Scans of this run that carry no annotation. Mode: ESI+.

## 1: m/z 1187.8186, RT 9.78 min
mz | 605.404 | 606.414 | 607.403 | 466.539 | 602.436 | 604.435 | 430.920 | 601.439 | 243.928 | 293.134
abundance | 100 | 36 | 11 | 10 | 8 | 7 | 7 | 6 | 6 | 6

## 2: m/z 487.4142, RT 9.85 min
mz | 485.391 | 485.292 | 485.564 | 485.356 | 163.147 | 321.242 | 197.119 | 419.322 | 123.081 | 289.215
abundance | 100 | 91 | 89 | 87 | 75 | 68 | 65 | 64 | 63 | 63

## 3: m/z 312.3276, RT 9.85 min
mz | 312.327 | 161.102 | 95.966 | 102.094 | 296.198 | 176.026 | 100.104 | 140.135 | 159.114 | 218.110
abundance | 100 | 10 | 9 | 9 | 9 | 9 | 8 | 8 | 8 | 8

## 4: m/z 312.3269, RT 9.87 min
mz | 312.326 | 294.311 | 310.255 | 240.996 | 51.996 | 125.094 | 195.101 | 45.999 | 135.116 | 186.192
abundance | 100 | 16 | 16 | 15 | 15 | 14 | 14 | 13 | 13 | 13

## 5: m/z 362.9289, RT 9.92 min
mz | 361.272 | 361.230 | 158.966 | 226.951 | 361.164 | 344.165 | 181.088 | 137.062 | 193.087 | 209.111
abundance | 100 | 99 | 91 | 55 | 44 | 34 | 34 | 30 | 30 | 29

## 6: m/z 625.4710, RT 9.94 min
mz | 253.071 | 181.048 | 209.081 | 163.075 | 235.059 | 623.409 | 164.079 | 254.071 | 226.950 | 207.064
abundance | 100 | 70 | 59 | 49 | 45 | 36 | 34 | 32 | 27 | 25

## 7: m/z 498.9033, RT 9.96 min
mz | 226.953 | 158.964 | 496.548 | 496.826 | 496.312 | 181.052 | 497.343 | 455.316 | 496.471 | 360.195
abundance | 100 | 54 | 27 | 23 | 22 | 22 | 21 | 20 | 17 | 16

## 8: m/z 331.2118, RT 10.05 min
mz | 331.208 | 329.184 | 218.860 | 279.716 | 149.134 | 273.157 | 329.356 | 285.188 | 123.079 | 189.134
abundance | 100 | 14 | 11 | 11 | 11 | 9 | 9 | 8 | 8 | 8

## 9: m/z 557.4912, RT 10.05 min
mz | 557.486 | 555.477 | 554.361 | 555.358 | 555.434 | 226.952 | 555.268 | 554.450 | 158.964 | 216.924
abundance | 100 | 34 | 16 | 13 | 11 | 11 | 10 | 10 | 9 | 9

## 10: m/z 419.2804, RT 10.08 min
mz | 417.289 | 417.190 | 417.249 | 359.246 | 416.272 | 291.226 | 293.125 | 403.251 | 237.110 | 219.102
abundance | 100 | 96 | 83 | 82 | 75 | 71 | 68 | 60 | 55 | 49

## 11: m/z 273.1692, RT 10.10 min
mz | 256.183 | 204.964 | 139.112 | 186.122 | 149.127 | 107.086 | 135.000 | 271.148 | 215.117
abundance | 100 | 98 | 94 | 83 | 79 | 70 | 68 | 57 | 51

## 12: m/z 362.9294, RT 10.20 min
mz | 361.272 | 158.964 | 361.229 | 303.158 | 226.950 | 227.960 | 145.110 | 303.215 | 292.226 | 249.185
abundance | 100 | 55 | 48 | 31 | 26 | 15 | 14 | 13 | 13 | 12

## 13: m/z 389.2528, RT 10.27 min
mz | 389.251 | 387.230 | 146.164 | 111.077 | 279.100 | 253.052 | 273.108 | 323.673 | 387.345 | 223.103
abundance | 100 | 17 | 8 | 8 | 7 | 6 | 6 | 6 | 6 | 6

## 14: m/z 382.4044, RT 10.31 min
mz | 158.154 | 382.405 | 159.157 | 172.173 | 181.084 | 109.103 | 237.118 | 107.966 | 175.037 | 186.190
abundance | 100 | 66 | 39 | 27 | 26 | 16 | 16 | 16 | 16 | 16

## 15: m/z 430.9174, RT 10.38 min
mz | 226.951 | 158.963 | 429.298 | 429.328 | 429.258 | 429.201 | 210.092 | 177.091 | 224.135 | 233.148
abundance | 100 | 73 | 22 | 19 | 18 | 13 | 11 | 10 | 10 | 10

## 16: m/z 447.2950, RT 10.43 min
mz | 447.293 | 445.276 | 445.331 | 445.360 | 209.086 | 190.132 | 193.089 | 385.303 | 151.036 | 359.257
abundance | 100 | 19 | 16 | 14 | 8 | 7 | 7 | 7 | 7 | 6

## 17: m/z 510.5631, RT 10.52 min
mz | 510.560 | 508.337 | 507.321 | 508.575 | 492.547 | 507.569 | 254.289 | 286.311 | 444.361 | 109.104
abundance | 100 | 20 | 15 | 12 | 8 | 7 | 7 | 7 | 6 | 5

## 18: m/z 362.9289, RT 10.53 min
mz | 361.271 | 158.963 | 361.216 | 361.165 | 303.169 | 226.951 | 305.242 | 301.336 | 273.189 | 147.051
abundance | 100 | 50 | 45 | 31 | 20 | 19 | 14 | 13 | 12 | 11

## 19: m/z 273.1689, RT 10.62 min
mz | 273.169 | 151.119 | 160.106 | 170.094 | 228.126 | 185.120 | 132.068 | 159.193 | 184.107
abundance | 100 | 36 | 29 | 29 | 28 | 27 | 25 | 17 | 10

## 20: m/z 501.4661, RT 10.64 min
mz | 501.463 | 499.451 | 158.963 | 226.951 | 499.384 | 498.585 | 97.068 | 499.343 | 161.130 | 123.040
abundance | 100 | 26 | 23 | 13 | 12 | 10 | 9 | 8 | 7 | 6

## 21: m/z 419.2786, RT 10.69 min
mz | 419.274 | 417.287 | 417.346 | 417.252 | 360.257 | 417.320 | 249.182 | 363.254 | 321.143 | 359.252
abundance | 100 | 26 | 21 | 18 | 15 | 14 | 13 | 11 | 11 | 11

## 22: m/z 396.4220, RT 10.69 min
mz | 172.170 | 396.422 | 158.154 | 132.990 | 105.071 | 121.072 | 111.042 | 161.137 | 286.359 | 328.075
abundance | 100 | 84 | 46 | 26 | 25 | 25 | 25 | 22 | 22 | 22

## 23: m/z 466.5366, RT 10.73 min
mz | 466.534 | 464.296 | 463.304 | 277.135 | 320.199 | 405.253 | 249.122 | 235.104 | 311.203 | 242.284
abundance | 100 | 14 | 12 | 8 | 6 | 5 | 4 | 4 | 4 | 4

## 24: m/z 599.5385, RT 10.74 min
mz | 599.535 | 597.526 | 597.519 | 226.951 | 597.476 | 558.558 | 293.181 | 492.521 | 493.545 | 158.965
abundance | 100 | 24 | 24 | 22 | 20 | 19 | 17 | 15 | 15 | 15

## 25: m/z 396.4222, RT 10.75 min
mz | 172.169 | 396.419 | 173.174 | 123.968 | 129.109 | 175.074 | 200.199 | 284.308 | 247.238 | 113.058
abundance | 100 | 46 | 24 | 20 | 19 | 18 | 18 | 18 | 18 | 17

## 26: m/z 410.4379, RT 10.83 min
mz | 410.437 | 158.156 | 179.084 | 136.010 | 186.179 | 139.136 | 174.190 | 402.117 | 124.088 | 225.147
abundance | 100 | 30 | 21 | 20 | 20 | 19 | 19 | 19 | 18 | 18

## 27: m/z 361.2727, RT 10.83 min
mz | 358.380 | 90.978 | 147.075 | 155.071 | 132.070 | 359.253 | 148.074 | 166.066 | 111.084 | 187.117
abundance | 100 | 89 | 89 | 89 | 86 | 84 | 81 | 81 | 77 | 70

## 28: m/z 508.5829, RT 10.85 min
mz | 508.581 | 506.333 | 506.537 | 255.292 | 505.411 | 506.569 | 254.283 | 396.418 | 505.332 | 492.550
abundance | 100 | 18 | 14 | 12 | 12 | 12 | 10 | 9 | 8 | 7

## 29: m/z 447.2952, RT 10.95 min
mz | 447.292 | 445.274 | 445.365 | 445.323 | 277.137 | 275.139 | 388.234 | 387.267 | 247.167 | 389.300
abundance | 100 | 23 | 19 | 14 | 11 | 10 | 10 | 9 | 8 | 8

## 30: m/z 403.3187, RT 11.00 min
mz | 403.315 | 401.284 | 331.208 | 401.226 | 347.253 | 343.199 | 254.783 | 391.953 | 385.205 | 179.068
abundance | 100 | 89 | 77 | 74 | 67 | 64 | 62 | 59 | 58 | 57

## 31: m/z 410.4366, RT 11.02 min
mz | 410.437 | 158.153 | 279.160 | 107.082 | 172.172 | 193.128 | 186.179 | 295.159 | 299.135 | 323.151
abundance | 100 | 92 | 40 | 26 | 20 | 19 | 19 | 18 | 17 | 17

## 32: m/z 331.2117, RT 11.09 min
mz | 331.209 | 277.142 | 187.883 | 162.099 | 199.078 | 273.145 | 101.091 | 301.882 | 96.107 | 193.094
abundance | 100 | 25 | 23 | 21 | 21 | 21 | 20 | 19 | 19 | 19

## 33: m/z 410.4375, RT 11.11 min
mz | 158.153 | 410.433 | 186.191 | 109.104 | 234.138 | 165.044 | 195.143 | 390.198 | 171.003 | 179.121
abundance | 100 | 84 | 21 | 20 | 20 | 20 | 19 | 19 | 18 | 18

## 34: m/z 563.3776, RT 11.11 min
mz | 226.951 | 563.377 | 158.965 | 561.361 | 561.353 | 561.334 | 561.415 | 560.435 | 242.247 | 459.403
abundance | 100 | 100 | 38 | 36 | 35 | 31 | 25 | 21 | 16 | 15

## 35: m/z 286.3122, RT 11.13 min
mz | 185.118 | 240.258 | 187.098 | 224.135 | 225.145 | 227.131 | 175.113 | 225.075 | 226.118 | 197.116
abundance | 100 | 49 | 44 | 43 | 41 | 40 | 39 | 39 | 36 | 34

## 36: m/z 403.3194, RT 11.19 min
mz | 403.316 | 343.227 | 331.207 | 235.128 | 203.113 | 105.073 | 386.190 | 255.145 | 301.211 | 277.142
abundance | 100 | 50 | 47 | 43 | 32 | 30 | 27 | 27 | 26 | 26

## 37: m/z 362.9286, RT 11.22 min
mz | 361.270 | 361.229 | 158.966 | 226.953 | 223.096 | 249.190 | 303.169 | 263.140 | 193.086 | 227.950
abundance | 100 | 70 | 57 | 31 | 23 | 15 | 14 | 13 | 13 | 13

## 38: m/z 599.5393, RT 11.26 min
mz | 599.536 | 597.521 | 226.950 | 239.128 | 529.448 | 533.523 | 123.046 | 267.119 | 394.203 | 176.047
abundance | 100 | 62 | 25 | 21 | 20 | 19 | 19 | 18 | 17 | 17

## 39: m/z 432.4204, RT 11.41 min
mz | 158.964 | 226.952 | 430.316 | 387.242 | 319.187 | 319.113 | 136.112 | 316.161 | 416.316 | 429.359
abundance | 100 | 40 | 34 | 23 | 21 | 20 | 19 | 19 | 18 | 18

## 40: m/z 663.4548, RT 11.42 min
mz | 551.331 | 607.395 | 351.208 | 495.273 | 137.061 | 391.247 | 410.433 | 661.516 | 496.265 | 661.447
abundance | 100 | 64 | 41 | 41 | 39 | 37 | 35 | 35 | 29 | 29

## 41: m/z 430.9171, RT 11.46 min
mz | 226.953 | 158.964 | 429.268 | 429.310 | 429.295 | 429.321 | 227.955 | 429.222 | 204.867 | 113.062
abundance | 100 | 47 | 20 | 15 | 15 | 15 | 12 | 8 | 7 | 6

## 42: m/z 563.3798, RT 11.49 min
mz | 563.378 | 226.952 | 561.351 | 158.964 | 561.445 | 433.291 | 335.222 | 179.103 | 561.521 | 560.489
abundance | 100 | 93 | 46 | 19 | 16 | 15 | 15 | 13 | 11 | 11

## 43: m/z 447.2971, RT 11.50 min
mz | 447.291 | 445.324 | 445.362 | 178.984 | 263.126 | 445.245 | 308.910 | 371.259 | 221.108 | 135.011
abundance | 100 | 15 | 14 | 7 | 6 | 6 | 5 | 5 | 5 | 5

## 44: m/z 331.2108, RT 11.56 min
mz | 331.207 | 181.093 | 329.193 | 109.094 | 150.093 | 207.173 | 128.953 | 221.080 | 187.101 | 329.222
abundance | 100 | 10 | 9 | 9 | 9 | 8 | 8 | 8 | 7 | 7

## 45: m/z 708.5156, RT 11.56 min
mz | 607.391 | 663.451 | 551.329 | 664.465 | 608.388 | 609.393 | 704.522 | 705.517 | 508.102 | 495.258
abundance | 100 | 81 | 81 | 48 | 44 | 42 | 42 | 39 | 28 | 27

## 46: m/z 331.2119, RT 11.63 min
mz | 331.208 | 119.081 | 329.195 | 113.062 | 235.088 | 123.077 | 149.136 | 217.082 | 256.166 | 135.099
abundance | 100 | 9 | 9 | 9 | 8 | 8 | 8 | 7 | 7 | 7

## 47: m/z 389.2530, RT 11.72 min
mz | 389.251 | 387.237 | 331.198 | 319.181 | 345.233 | 317.204 | 262.194 | 277.185 | 333.171 | 133.085
abundance | 100 | 10 | 8 | 6 | 6 | 5 | 5 | 5 | 5 | 5

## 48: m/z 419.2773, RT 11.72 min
mz | 419.276 | 417.248 | 417.296 | 217.074 | 400.335 | 251.127 | 265.187 | 279.187 | 401.264 | 237.119
abundance | 100 | 47 | 19 | 15 | 13 | 11 | 11 | 11 | 11 | 10

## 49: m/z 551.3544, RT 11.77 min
mz | 551.352 | 549.354 | 282.317 | 549.488 | 507.568 | 548.563 | 254.286 | 454.490 | 268.295 | 421.255
abundance | 100 | 36 | 35 | 26 | 26 | 24 | 22 | 21 | 20 | 18

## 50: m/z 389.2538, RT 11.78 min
mz | 389.253 | 387.233 | 333.273 | 328.808 | 113.062 | 178.994 | 241.854 | 175.088 | 302.159 | 317.210
abundance | 100 | 11 | 7 | 6 | 6 | 6 | 6 | 5 | 5 | 5

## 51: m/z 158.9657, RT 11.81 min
mz | 146.087 | 143.078 | 145.076 | 157.088 | 154.057
abundance | 100 | 50 | 43 | 38 | 34

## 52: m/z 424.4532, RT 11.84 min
mz | 424.451 | 172.166 | 200.201 | 137.057 | 173.178 | 186.188 | 365.237 | 237.157 | 123.083 | 123.038
abundance | 100 | 22 | 17 | 16 | 16 | 13 | 13 | 12 | 10 | 10

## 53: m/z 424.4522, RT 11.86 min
mz | 424.454 | 172.171 | 200.201 | 421.263 | 422.230 | 193.087 | 282.101 | 422.335 | 251.135 | 347.177
abundance | 100 | 56 | 29 | 20 | 18 | 16 | 13 | 12 | 12 | 11

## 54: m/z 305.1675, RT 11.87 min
mz | 134.097 | 191.072 | 97.081 | 263.123 | 212.236 | 187.123 | 149.119 | 303.166 | 170.964 | 197.105
abundance | 100 | 95 | 84 | 76 | 75 | 73 | 71 | 71 | 67 | 67

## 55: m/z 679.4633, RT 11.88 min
mz | 679.459 | 607.387 | 663.445 | 677.431 | 608.388 | 226.949 | 496.261 | 158.967 | 676.449 | 286.309
abundance | 100 | 64 | 31 | 30 | 28 | 24 | 22 | 21 | 17 | 17

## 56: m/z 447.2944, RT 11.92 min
mz | 447.294 | 445.341 | 445.368 | 445.272 | 389.325 | 179.103 | 194.091 | 345.191 | 359.255 | 359.210
abundance | 100 | 23 | 21 | 15 | 8 | 8 | 7 | 7 | 7 | 6

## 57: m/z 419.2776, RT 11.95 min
mz | 419.276 | 417.275 | 361.241 | 417.243 | 417.255 | 357.238 | 417.289 | 417.305 | 417.366 | 305.281
abundance | 100 | 29 | 21 | 18 | 17 | 15 | 15 | 11 | 10 | 10

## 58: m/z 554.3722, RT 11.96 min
mz | 551.353 | 554.368 | 493.550 | 552.356 | 551.276 | 492.555 | 552.577 | 494.559 | 137.057 | 534.557
abundance | 100 | 73 | 70 | 69 | 52 | 51 | 49 | 38 | 37 | 37

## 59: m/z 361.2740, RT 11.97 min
mz | 361.275 | 158.967 | 359.212 | 179.147 | 157.041 | 124.119 | 124.100 | 345.197 | 212.907 | 313.197
abundance | 100 | 91 | 76 | 73 | 72 | 70 | 65 | 63 | 61 | 55

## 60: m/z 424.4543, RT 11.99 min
mz | 424.451 | 172.170 | 200.201 | 186.184 | 228.231 | 256.264 | 422.231 | 123.046 | 151.148 | 154.157
abundance | 100 | 36 | 26 | 13 | 12 | 12 | 12 | 10 | 9 | 9

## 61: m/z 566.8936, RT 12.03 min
mz | 226.951 | 158.964 | 564.383 | 565.351 | 282.316 | 563.369 | 503.411 | 227.952 | 565.391 | 564.600
abundance | 100 | 44 | 17 | 15 | 13 | 12 | 12 | 11 | 11 | 10

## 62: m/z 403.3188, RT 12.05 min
mz | 401.305 | 331.222 | 401.186 | 313.181 | 337.164 | 124.092 | 132.991 | 172.066 | 298.773 | 315.182
abundance | 100 | 93 | 75 | 68 | 65 | 60 | 60 | 59 | 59 | 59

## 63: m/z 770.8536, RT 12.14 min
mz | 226.952 | 430.913 | 362.924 | 158.962 | 767.650 | 522.593 | 768.647 | 294.939 | 349.230 | 435.244
abundance | 100 | 55 | 47 | 28 | 26 | 25 | 23 | 20 | 18 | 18

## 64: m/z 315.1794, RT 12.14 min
mz | 255.170 | 259.144 | 107.068 | 179.108 | 218.189 | 256.157 | 261.141 | 121.100 | 176.116 | 245.151
abundance | 100 | 89 | 82 | 82 | 79 | 79 | 79 | 77 | 75 | 70

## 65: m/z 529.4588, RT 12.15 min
mz | 529.454 | 226.946 | 527.451 | 471.371 | 527.370 | 527.354 | 527.339 | 525.616 | 219.147 | 526.602
abundance | 100 | 60 | 55 | 40 | 39 | 34 | 31 | 30 | 29 | 27

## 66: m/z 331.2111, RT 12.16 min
mz | 331.209 | 329.198 | 240.265 | 91.061 | 231.850 | 111.048 | 329.272 | 289.168 | 176.105 | 254.218
abundance | 100 | 17 | 12 | 11 | 10 | 10 | 9 | 9 | 8 | 8

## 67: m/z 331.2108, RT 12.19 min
mz | 331.210 | 181.074 | 260.152 | 175.040 | 109.062 | 193.085 | 271.125 | 91.056 | 283.155 | 169.096
abundance | 100 | 13 | 11 | 10 | 10 | 9 | 9 | 9 | 9 | 9

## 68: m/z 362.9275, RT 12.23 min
mz | 361.268 | 158.964 | 361.227 | 226.954 | 193.086 | 360.365 | 346.206 | 319.178 | 305.205 | 237.141
abundance | 100 | 63 | 57 | 30 | 28 | 22 | 21 | 21 | 20 | 18

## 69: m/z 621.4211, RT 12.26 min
mz | 621.417 | 619.407 | 181.095 | 254.282 | 619.355 | 520.586 | 282.314 | 553.458 | 258.299 | 241.046
abundance | 100 | 28 | 22 | 21 | 16 | 16 | 15 | 15 | 15 | 14

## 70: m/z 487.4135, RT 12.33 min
mz | 487.410 | 485.392 | 401.343 | 485.336 | 485.210 | 419.321 | 361.210 | 261.106 | 278.117 | 401.228
abundance | 100 | 76 | 60 | 53 | 46 | 40 | 39 | 36 | 36 | 35

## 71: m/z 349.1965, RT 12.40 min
mz | 269.097 | 306.178 | 203.125 | 135.025 | 177.092 | 179.143 | 195.124 | 273.138 | 193.091 | 226.116
abundance | 100 | 98 | 96 | 89 | 89 | 89 | 87 | 87 | 84 | 82

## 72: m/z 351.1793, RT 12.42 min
mz | 349.192 | 184.111 | 191.108 | 149.137 | 261.181 | 179.140 | 305.178 | 203.205 | 160.134 | 305.208
abundance | 100 | 41 | 38 | 37 | 36 | 35 | 35 | 34 | 33 | 33

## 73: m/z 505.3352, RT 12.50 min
mz | 505.333 | 503.316 | 503.400 | 503.373 | 263.126 | 445.362 | 373.254 | 371.160 | 124.055 | 417.325
abundance | 100 | 23 | 22 | 21 | 12 | 10 | 10 | 9 | 9 | 8

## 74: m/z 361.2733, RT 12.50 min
mz | 158.967 | 359.214 | 361.269 | 345.167 | 90.984 | 295.149 | 233.131 | 314.198 | 219.061 | 228.059
abundance | 100 | 49 | 47 | 39 | 38 | 38 | 36 | 33 | 33 | 31

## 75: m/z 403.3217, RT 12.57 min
mz | 401.259 | 249.185 | 273.159 | 177.133 | 289.134 | 315.158 | 275.171 | 155.077 | 164.081 | 291.155
abundance | 100 | 86 | 81 | 76 | 68 | 67 | 66 | 65 | 65 | 62

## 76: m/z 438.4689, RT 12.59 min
mz | 438.466 | 186.185 | 156.007 | 415.489 | 371.258 | 349.213 | 379.151 | 263.149 | 204.893 | 228.231
abundance | 100 | 68 | 21 | 19 | 19 | 18 | 18 | 17 | 17 | 17

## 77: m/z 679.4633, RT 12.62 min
mz | 679.459 | 226.952 | 607.400 | 663.435 | 551.328 | 495.256 | 541.422 | 351.176 | 663.454 | 677.806
abundance | 100 | 59 | 49 | 40 | 37 | 35 | 27 | 26 | 24 | 24

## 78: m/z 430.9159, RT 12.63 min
mz | 158.966 | 226.955 | 429.264 | 429.343 | 429.215 | 375.316 | 321.175 | 302.158 | 164.152 | 189.126
abundance | 100 | 39 | 21 | 18 | 17 | 16 | 15 | 14 | 13 | 13

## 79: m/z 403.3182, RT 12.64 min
mz | 331.213 | 401.301 | 123.045 | 271.156 | 332.168 | 124.055 | 284.157 | 293.138 | 385.193 | 77.914
abundance | 100 | 100 | 94 | 68 | 66 | 63 | 59 | 59 | 59 | 58

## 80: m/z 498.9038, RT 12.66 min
mz | 158.964 | 226.951 | 496.562 | 496.828 | 497.354 | 495.574 | 197.117 | 497.316 | 194.196 | 254.283
abundance | 100 | 84 | 42 | 25 | 24 | 21 | 17 | 17 | 14 | 14

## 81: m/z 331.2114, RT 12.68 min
mz | 331.211 | 175.158 | 106.078 | 140.041 | 67.999 | 194.052 | 261.154 | 240.265 | 215.125 | 131.955
abundance | 100 | 16 | 12 | 12 | 12 | 12 | 12 | 11 | 11 | 11

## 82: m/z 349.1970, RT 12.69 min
mz | 347.196 | 63.053 | 306.077 | 123.042 | 321.140 | 190.165 | 231.099 | 279.160 | 235.125 | 291.153
abundance | 100 | 69 | 68 | 66 | 66 | 63 | 63 | 62 | 61 | 61

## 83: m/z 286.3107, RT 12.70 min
mz | 224.151 | 191.083 | 172.098 | 284.325 | 195.096 | 144.081 | 198.124 | 227.132 | 226.122
abundance | 100 | 37 | 34 | 31 | 27 | 26 | 25 | 23 | 10

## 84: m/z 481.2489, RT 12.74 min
mz | 165.052 | 479.260 | 479.287 | 194.973 | 343.195 | 433.266 | 235.131 | 225.069 | 249.109 | 313.190
abundance | 100 | 98 | 72 | 61 | 58 | 56 | 55 | 54 | 54 | 53

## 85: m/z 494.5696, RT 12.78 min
mz | 494.566 | 226.952 | 158.965 | 491.334 | 461.814 | 461.772 | 379.276 | 147.044 | 375.186 | 180.074
abundance | 100 | 16 | 12 | 8 | 6 | 6 | 6 | 5 | 5 | 5

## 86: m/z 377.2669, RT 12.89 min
mz | 375.247 | 319.188 | 317.204 | 281.106 | 191.067 | 334.225 | 123.079 | 121.067 | 159.120 | 259.876
abundance | 100 | 96 | 37 | 34 | 33 | 33 | 32 | 30 | 29 | 29

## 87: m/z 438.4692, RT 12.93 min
mz | 438.467 | 186.186 | 214.214 | 187.189 | 193.082 | 436.267 | 371.166 | 228.237 | 242.250 | 123.043
abundance | 100 | 46 | 14 | 9 | 7 | 6 | 6 | 6 | 6 | 5

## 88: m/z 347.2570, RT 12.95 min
mz | 291.118 | 139.105 | 347.258 | 197.119 | 179.071 | 345.222 | 287.192 | 233.084 | 318.179 | 181.087
abundance | 100 | 78 | 77 | 75 | 74 | 67 | 66 | 64 | 64 | 63

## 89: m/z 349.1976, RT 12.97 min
mz | 347.266 | 347.208 | 347.230 | 289.162 | 123.046 | 261.181 | 177.053 | 139.110 | 236.122 | 243.140
abundance | 100 | 98 | 91 | 62 | 53 | 53 | 52 | 49 | 48 | 47

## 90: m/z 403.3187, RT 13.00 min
mz | 401.298 | 313.193 | 219.093 | 401.226 | 331.206 | 317.214 | 237.156 | 271.151 | 247.181 | 169.088
abundance | 100 | 93 | 79 | 71 | 58 | 50 | 48 | 48 | 45 | 43

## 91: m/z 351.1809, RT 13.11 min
mz | 349.197 | 333.178 | 349.168 | 178.090 | 218.920 | 293.139 | 215.030 | 122.035 | 145.098 | 351.178
abundance | 100 | 77 | 65 | 54 | 50 | 44 | 43 | 42 | 37 | 37

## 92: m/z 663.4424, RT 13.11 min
mz | 663.437 | 430.912 | 226.952 | 126.114 | 601.508 | 233.806 | 113.141 | 552.015 | 186.128 | 661.570
abundance | 100 | 89 | 87 | 78 | 76 | 75 | 72 | 65 | 63 | 63

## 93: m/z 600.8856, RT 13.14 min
mz | 226.950 | 362.925 | 389.303 | 158.961 | 559.550 | 294.939 | 597.417 | 405.385 | 430.916 | 277.166
abundance | 100 | 43 | 23 | 21 | 20 | 18 | 18 | 16 | 14 | 14

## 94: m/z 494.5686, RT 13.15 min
mz | 226.954 | 494.568 | 158.965 | 381.807 | 216.920 | 193.097 | 491.488 | 357.171 | 275.089 | 294.934
abundance | 100 | 72 | 50 | 12 | 10 | 10 | 10 | 9 | 9 | 9

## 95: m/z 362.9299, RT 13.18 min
mz | 158.965 | 226.950 | 361.233 | 305.208 | 123.049 | 299.205 | 135.079 | 90.975 | 159.970 | 100.053
abundance | 100 | 49 | 35 | 26 | 20 | 19 | 19 | 17 | 16 | 15

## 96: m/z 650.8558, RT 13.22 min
mz | 242.923 | 226.949 | 174.937 | 244.927 | 333.046 | 106.959 | 264.131 | 310.909 | 251.086 | 445.346
abundance | 100 | 49 | 32 | 25 | 20 | 18 | 18 | 17 | 17 | 16

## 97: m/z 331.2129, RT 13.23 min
mz | 331.209 | 201.858 | 226.882 | 268.258 | 210.884 | 314.162 | 241.265 | 197.041 | 233.164 | 125.092
abundance | 100 | 23 | 21 | 19 | 19 | 19 | 17 | 16 | 16 | 13

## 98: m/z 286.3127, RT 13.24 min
mz | 111.084 | 215.870 | 213.125 | 240.175 | 109.066 | 124.954 | 284.338 | 158.926 | 193.966 | 214.918
abundance | 100 | 52 | 49 | 48 | 45 | 43 | 43 | 37 | 37 | 37

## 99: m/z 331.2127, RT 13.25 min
mz | 331.210 | 226.921 | 224.908 | 279.001 | 240.266 | 271.086 | 313.193 | 161.130 | 219.131 | 240.182
abundance | 100 | 48 | 44 | 44 | 44 | 43 | 43 | 41 | 40 | 40

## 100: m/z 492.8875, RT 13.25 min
mz | 288.922 | 220.937 | 491.322 | 490.340 | 471.801 | 135.125 | 491.283 | 363.798 | 348.049 | 238.903
abundance | 100 | 36 | 33 | 32 | 28 | 27 | 27 | 25 | 25 | 23

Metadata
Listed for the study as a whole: Acropora, Porites
Acquired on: maXis
Preparation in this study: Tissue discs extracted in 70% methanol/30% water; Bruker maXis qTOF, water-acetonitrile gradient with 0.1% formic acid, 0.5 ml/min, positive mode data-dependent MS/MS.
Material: coral or algae tissue disc
Transect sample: C
Extract: 70% methanol
Method: maXis qTOF positive mode
Setting: Malden island
Title: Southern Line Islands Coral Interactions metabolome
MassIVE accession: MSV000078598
